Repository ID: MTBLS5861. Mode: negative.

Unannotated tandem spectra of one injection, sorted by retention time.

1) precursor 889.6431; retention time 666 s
(889.6435, 100)
(96.9596, 1)
(880.6241, 1)

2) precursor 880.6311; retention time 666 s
(96.9599, 100)

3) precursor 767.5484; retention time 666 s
(303.2339, 100)
(767.5452, 81)
(283.2646, 59)
(304.2369, 55)
(480.3106, 21)
(284.2680, 20)
(259.2433, 15)
(481.3138, 9)
(305.2400, 8)
(260.2467, 5)
(303.2648, 3)
(205.1957, 3)

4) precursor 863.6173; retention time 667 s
(863.6155, 100)
(779.5628, 1)

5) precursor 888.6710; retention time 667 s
(888.6713, 100)
(96.9596, 1)

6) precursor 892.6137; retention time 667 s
(892.6639, 100)
(892.6140, 70)
(892.8216, 63)
(892.6398, 40)
(891.6379, 30)
(892.7459, 12)
(892.8827, 5)
(892.9189, 3)
(893.0240, 3)
(892.9554, 2)
(892.9854, 2)
(892.4640, 2)
(893.0903, 2)
(891.7936, 1)

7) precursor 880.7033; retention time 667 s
(96.9597, 100)

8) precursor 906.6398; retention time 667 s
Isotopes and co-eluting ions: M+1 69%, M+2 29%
(906.6377, 100)
(905.6258, 12)
(906.7617, 3)
(907.0470, 1)
(907.1053, 1)

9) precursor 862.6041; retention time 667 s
(862.6042, 100)
(779.5638, 1)

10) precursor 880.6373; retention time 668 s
(96.9594, 100)
(824.6643, 93)

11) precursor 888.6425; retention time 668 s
(888.6218, 100)
(888.8118, 28)
(888.7101, 17)
(889.0286, 3)
(889.0914, 2)
(888.5008, 1)
(888.4191, 1)

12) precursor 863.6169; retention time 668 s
(863.6150, 100)
(779.5634, 1)

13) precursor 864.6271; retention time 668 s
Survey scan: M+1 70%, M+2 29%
(864.6184, 100)
(779.5640, 1)
(808.6708, 1)
(96.9598, 1)

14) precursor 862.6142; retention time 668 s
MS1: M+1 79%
(862.6122, 100)
(862.7321, 3)
(863.0726, 1)

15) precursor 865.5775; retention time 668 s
(865.5755, 100)
(794.5723, 1)
(808.6700, 1)

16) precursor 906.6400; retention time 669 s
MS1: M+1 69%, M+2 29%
(906.6376, 100)
(905.6258, 11)
(906.7927, 2)
(907.0477, 1)

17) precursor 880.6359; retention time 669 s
(880.6404, 100)
(880.8052, 28)
(880.7043, 13)
(879.6135, 5)
(881.0209, 3)
(881.0853, 2)
(880.4505, 1)
(880.5096, 1)
(880.3866, 1)

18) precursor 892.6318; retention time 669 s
(892.6292, 100)
(96.9599, 1)

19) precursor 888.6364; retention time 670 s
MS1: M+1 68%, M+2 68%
(888.6288, 100)
(888.6765, 8)
(888.7518, 7)
(888.8166, 4)
(889.0265, 1)
(888.5244, 1)
(889.0914, 1)

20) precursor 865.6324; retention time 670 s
(865.6317, 100)
(96.9599, 1)

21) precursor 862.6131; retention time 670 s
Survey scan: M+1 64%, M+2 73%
(862.6116, 100)
(862.7625, 1)
(862.7996, 1)
(862.7306, 1)
(862.8650, 1)
(862.8337, 1)

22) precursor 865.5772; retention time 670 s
(865.6314, 100)
(865.5757, 96)
(864.6193, 55)
(865.7561, 6)
(864.7483, 5)
(865.9703, 3)
(865.9222, 2)
(864.9162, 1)
(866.0188, 1)
(865.4896, 1)
(865.3897, 1)
(865.2870, 1)
(865.0206, 1)
(865.1491, 1)

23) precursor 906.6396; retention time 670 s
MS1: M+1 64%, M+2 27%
(906.6373, 100)
(905.6259, 11)
(906.7926, 2)
(907.0358, 1)

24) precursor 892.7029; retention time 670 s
(892.7016, 100)
(96.9597, 1)
(568.2833, 1)

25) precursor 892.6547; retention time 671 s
(96.9594, 100)

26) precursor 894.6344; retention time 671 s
(894.6322, 100)
(96.9595, 1)

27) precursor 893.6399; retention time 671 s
(96.9596, 100)
(568.2820, 38)
(892.1146, 31)

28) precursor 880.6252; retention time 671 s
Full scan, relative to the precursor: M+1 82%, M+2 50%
(880.6231, 100)
(880.7457, 5)
(879.6129, 3)
(881.0845, 1)
(881.0165, 1)

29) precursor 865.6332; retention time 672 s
(865.6329, 100)
(96.9598, 1)

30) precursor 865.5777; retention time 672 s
(865.5679, 100)
(96.9594, 1)

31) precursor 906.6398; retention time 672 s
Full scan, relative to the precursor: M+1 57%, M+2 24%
(906.6377, 100)
(905.6249, 9)
(906.7933, 1)
(906.8302, 1)
(906.7603, 1)
(907.0449, 1)
(906.8656, 1)
(906.8967, 1)
(906.9343, 1)

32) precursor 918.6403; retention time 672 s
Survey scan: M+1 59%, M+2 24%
(918.6384, 100)
(918.7945, 2)
(918.8326, 2)
(917.6537, 1)
(918.8675, 1)
(918.8997, 1)
(918.9376, 1)
(918.9783, 1)
(919.0377, 1)

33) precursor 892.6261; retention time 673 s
(892.6344, 100)
(96.9598, 2)
(568.2851, 2)

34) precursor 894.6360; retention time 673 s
(894.6373, 100)
(96.9595, 1)

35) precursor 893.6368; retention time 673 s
(96.9595, 100)
(568.2815, 45)
(540.2852, 28)

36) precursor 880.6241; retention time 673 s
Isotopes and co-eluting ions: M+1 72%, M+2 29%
(880.6221, 100)
(824.6644, 1)

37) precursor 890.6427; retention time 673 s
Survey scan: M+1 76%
(890.6343, 100)
(96.9594, 1)

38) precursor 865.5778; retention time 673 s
(865.5684, 100)
(96.9600, 2)
(553.2711, 1)

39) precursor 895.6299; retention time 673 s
(895.6280, 100)
(894.6165, 62)
(894.7521, 6)
(895.7511, 3)
(895.6768, 2)
(894.9221, 2)
(895.0265, 1)
(895.9611, 1)
(896.0306, 1)
(895.4709, 1)
(895.3021, 1)
(896.1005, 1)
(895.4062, 1)
(895.5740, 1)

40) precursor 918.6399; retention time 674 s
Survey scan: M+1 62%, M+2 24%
(918.6384, 100)
(917.6480, 2)
(918.7947, 2)
(918.8326, 1)
(918.8678, 1)
(918.8998, 1)
(918.9381, 1)
(918.9784, 1)
(919.0389, 1)

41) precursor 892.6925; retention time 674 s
(892.7007, 100)
(96.9597, 2)
(568.2824, 1)
(890.5520, 1)
(540.2875, 1)

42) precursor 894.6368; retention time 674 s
(894.6356, 100)
(96.9593, 1)

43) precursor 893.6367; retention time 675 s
(96.9597, 100)
(568.2807, 36)
(540.2864, 29)
(891.5532, 23)
(522.2751, 21)

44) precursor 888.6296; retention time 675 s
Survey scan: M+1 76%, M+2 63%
(888.6281, 100)
(888.7499, 2)
(889.0214, 1)

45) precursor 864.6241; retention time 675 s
(864.6185, 100)
(96.9599, 1)

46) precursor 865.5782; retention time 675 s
(865.5694, 100)
(96.9599, 2)

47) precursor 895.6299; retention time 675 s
(895.6281, 100)
(894.6179, 63)
(894.7521, 5)
(895.7507, 3)
(895.6772, 2)
(894.9222, 1)
(895.0237, 1)
(896.0312, 1)
(895.4724, 1)
(895.4029, 1)
(895.2636, 1)
(895.0947, 1)
(895.1565, 1)
(894.5093, 1)

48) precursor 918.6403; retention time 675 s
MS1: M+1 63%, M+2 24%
(918.6381, 100)
(918.7941, 2)
(917.6549, 1)

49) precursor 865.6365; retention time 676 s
(96.9596, 100)

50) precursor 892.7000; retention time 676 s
(892.6959, 100)
(96.9597, 2)
(568.2814, 1)
(540.2884, 1)

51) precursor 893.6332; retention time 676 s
(96.9597, 100)
(568.2797, 39)

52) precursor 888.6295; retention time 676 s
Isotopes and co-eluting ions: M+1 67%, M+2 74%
(888.6278, 100)
(832.6562, 1)

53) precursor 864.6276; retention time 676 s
(864.6175, 100)
(96.9594, 1)

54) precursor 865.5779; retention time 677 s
(865.5762, 100)
(96.9599, 2)

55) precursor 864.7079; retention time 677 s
(864.7073, 100)
(96.9596, 1)

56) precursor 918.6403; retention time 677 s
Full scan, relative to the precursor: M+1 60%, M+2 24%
(918.6378, 100)
(918.7946, 1)
(918.8318, 1)
(918.7618, 1)
(918.8673, 1)
(917.6528, 1)
(918.9368, 1)
(918.8997, 1)
(919.0396, 1)
(919.1040, 1)

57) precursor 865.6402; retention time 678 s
(96.9598, 100)

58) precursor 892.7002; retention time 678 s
(96.9597, 100)
(832.6548, 50)
(568.2814, 41)
(890.4030, 37)

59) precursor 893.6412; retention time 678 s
(96.9595, 100)

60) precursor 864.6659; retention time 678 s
(864.6699, 100)
(96.9597, 1)

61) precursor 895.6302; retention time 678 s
(895.6280, 100)
(894.6199, 65)
(894.7511, 4)
(895.7505, 2)
(894.9212, 1)
(895.0327, 1)
(896.0342, 1)
(894.9854, 1)
(895.4019, 1)
(895.4718, 1)
(895.2264, 1)
(895.0945, 1)
(895.3350, 1)

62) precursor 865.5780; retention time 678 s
(865.5762, 100)
(96.9595, 2)

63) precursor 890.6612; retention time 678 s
(890.6620, 100)
(96.9597, 1)
(832.6564, 1)

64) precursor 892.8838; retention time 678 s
(892.8801, 100)
(96.9593, 2)
(568.2823, 1)
(832.6591, 1)
(522.2808, 1)

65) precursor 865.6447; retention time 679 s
(96.9599, 100)

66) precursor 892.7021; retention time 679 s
(892.7028, 100)
(96.9597, 1)

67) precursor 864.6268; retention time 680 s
(864.6174, 100)
(96.9596, 1)

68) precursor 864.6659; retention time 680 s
(864.6693, 100)
(96.9598, 1)

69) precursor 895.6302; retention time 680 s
(895.6281, 100)
(822.6047, 1)

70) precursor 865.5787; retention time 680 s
(865.5760, 100)
(96.9595, 2)
(864.0028, 1)

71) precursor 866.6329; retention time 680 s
(796.5881, 100)
(96.9595, 25)
(305.2482, 18)

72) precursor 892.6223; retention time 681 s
(892.6130, 100)
(96.9595, 1)
(890.6457, 1)
(832.6578, 1)

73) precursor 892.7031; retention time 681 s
(96.9597, 100)
(820.5882, 47)

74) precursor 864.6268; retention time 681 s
(864.6176, 100)
(96.9597, 1)

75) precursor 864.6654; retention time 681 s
(864.6702, 100)
(96.9599, 1)

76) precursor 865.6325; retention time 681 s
(96.9596, 100)

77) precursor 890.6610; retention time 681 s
(890.6616, 100)
(890.8281, 34)
(890.7252, 20)
(889.6303, 12)
(891.0448, 3)
(891.1098, 2)
(890.5155, 1)
(890.2492, 1)
(890.3202, 1)
(890.1606, 1)
(890.3961, 1)
(889.7478, 1)

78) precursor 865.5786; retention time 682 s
(865.5758, 100)
(96.9598, 2)
(863.2200, 1)

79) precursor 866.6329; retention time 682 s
(866.6201, 100)
(796.5892, 5)
(96.9594, 2)
(808.6685, 1)
(305.2497, 1)
(810.6849, 1)
(865.0286, 1)

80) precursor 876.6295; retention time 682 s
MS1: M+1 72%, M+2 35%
(876.6285, 100)
(876.7508, 6)
(877.0214, 1)
(876.4805, 1)
(877.1217, 1)

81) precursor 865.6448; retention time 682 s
(96.9594, 100)

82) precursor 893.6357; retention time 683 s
(893.6335, 100)
(96.9597, 1)

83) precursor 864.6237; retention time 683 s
(864.6180, 100)
(96.9598, 1)

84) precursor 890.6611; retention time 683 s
(890.6618, 100)
(890.8278, 34)
(890.7256, 18)
(889.6298, 13)
(891.0441, 3)
(891.1086, 2)
(890.3920, 1)
(890.4451, 1)
(889.7609, 1)
(890.3384, 1)
(890.1598, 1)

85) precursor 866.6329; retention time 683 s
(866.6245, 100)
(796.5890, 2)
(96.9598, 1)
(810.6838, 1)
(305.2484, 1)
(808.6723, 1)

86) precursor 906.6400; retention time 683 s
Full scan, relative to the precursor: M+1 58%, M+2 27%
(906.6381, 100)
(905.6452, 4)
(906.7933, 2)
(907.0374, 1)

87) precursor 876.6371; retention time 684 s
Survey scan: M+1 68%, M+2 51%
(876.6392, 100)
(96.9597, 1)

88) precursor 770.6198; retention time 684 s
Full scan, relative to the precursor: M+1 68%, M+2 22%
(327.2337, 100)
(283.2435, 73)
(464.3158, 57)
(770.6183, 42)
(590.5532, 13)
(446.3053, 13)
(229.1965, 8)
(591.5566, 6)
(191.1804, 4)
(327.2848, 3)

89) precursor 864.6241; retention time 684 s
(864.6193, 100)
(96.9595, 1)

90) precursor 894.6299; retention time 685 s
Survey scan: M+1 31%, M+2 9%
(894.6280, 100)
(822.6048, 1)
(823.6091, 1)

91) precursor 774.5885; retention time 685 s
(327.2339, 100)
(283.2440, 82)
(464.3162, 70)
(331.2649, 54)
(328.2367, 53)
(284.2469, 34)
(465.3190, 24)
(446.3051, 21)
(774.5920, 14)
(229.1961, 14)
(332.2683, 13)
(462.3000, 8)
(191.1802, 8)
(329.2393, 7)
